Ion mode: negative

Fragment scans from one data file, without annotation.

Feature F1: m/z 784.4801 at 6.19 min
BIG PEAKS (50-100%):
784.480

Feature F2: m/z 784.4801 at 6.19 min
BIG PEAKS (50-100%):
265.148
MID-SIZE PEAKS (10-50%):
96.960	784.481

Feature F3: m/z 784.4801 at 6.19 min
BIG PEAKS (50-100%):
265.148
MID-SIZE PEAKS (10-50%):
96.960	784.481

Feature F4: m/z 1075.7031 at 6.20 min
BIG PEAKS (50-100%):
452.279
MID-SIZE PEAKS (10-50%):
255.234

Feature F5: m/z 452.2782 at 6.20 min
BIG PEAKS (50-100%):
452.278

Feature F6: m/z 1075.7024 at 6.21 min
BIG PEAKS (50-100%):
1075.703

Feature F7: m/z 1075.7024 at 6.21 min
BIG PEAKS (50-100%):
255.233	452.278
MID-SIZE PEAKS (10-50%):
78.959
SMALL PEAKS (0-10%):
140.012

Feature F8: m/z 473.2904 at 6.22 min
BIG PEAKS (50-100%):
473.291
MID-SIZE PEAKS (10-50%):
411.291

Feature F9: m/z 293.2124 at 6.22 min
BIG PEAKS (50-100%):
293.213
SMALL PEAKS (0-10%):
113.097

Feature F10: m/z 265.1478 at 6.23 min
BIG PEAKS (50-100%):
265.148

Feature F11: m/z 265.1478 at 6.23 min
BIG PEAKS (50-100%):
265.148
MID-SIZE PEAKS (10-50%):
96.960

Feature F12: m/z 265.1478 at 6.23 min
BIG PEAKS (50-100%):
265.148
MID-SIZE PEAKS (10-50%):
96.960

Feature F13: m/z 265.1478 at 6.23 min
BIG PEAKS (50-100%):
265.148
MID-SIZE PEAKS (10-50%):
96.960

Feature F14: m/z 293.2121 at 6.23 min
BIG PEAKS (50-100%):
293.212
SMALL PEAKS (0-10%):
113.097

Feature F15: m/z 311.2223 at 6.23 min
BIG PEAKS (50-100%):
293.213	311.222

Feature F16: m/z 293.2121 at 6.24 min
BIG PEAKS (50-100%):
293.212
MID-SIZE PEAKS (10-50%):
113.097

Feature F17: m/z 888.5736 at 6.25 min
BIG PEAKS (50-100%):
888.574

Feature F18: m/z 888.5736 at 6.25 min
BIG PEAKS (50-100%):
265.148
SMALL PEAKS (0-10%):
96.960	888.574

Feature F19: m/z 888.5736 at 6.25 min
BIG PEAKS (50-100%):
265.148
MID-SIZE PEAKS (10-50%):
96.960
SMALL PEAKS (0-10%):
888.574

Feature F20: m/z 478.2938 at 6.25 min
BIG PEAKS (50-100%):
281.249	478.294

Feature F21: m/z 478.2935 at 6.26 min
BIG PEAKS (50-100%):
281.249	478.293

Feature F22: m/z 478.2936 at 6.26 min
BIG PEAKS (50-100%):
478.294

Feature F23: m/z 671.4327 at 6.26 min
BIG PEAKS (50-100%):
622.419	668.424
MID-SIZE PEAKS (10-50%):
623.422	669.427
SMALL PEAKS (0-10%):
624.425

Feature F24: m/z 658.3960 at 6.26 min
BIG PEAKS (50-100%):
658.396

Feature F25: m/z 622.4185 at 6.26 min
BIG PEAKS (50-100%):
622.418

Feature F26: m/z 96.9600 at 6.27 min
BIG PEAKS (50-100%):
96.960

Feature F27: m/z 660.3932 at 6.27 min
BIG PEAKS (50-100%):
614.391	660.395

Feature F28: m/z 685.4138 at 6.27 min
BIG PEAKS (50-100%):
61.988
MID-SIZE PEAKS (10-50%):
685.415
SMALL PEAKS (0-10%):
622.419

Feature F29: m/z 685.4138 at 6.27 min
BIG PEAKS (50-100%):
61.988
MID-SIZE PEAKS (10-50%):
685.415
SMALL PEAKS (0-10%):
622.420

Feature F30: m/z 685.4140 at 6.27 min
BIG PEAKS (50-100%):
61.988
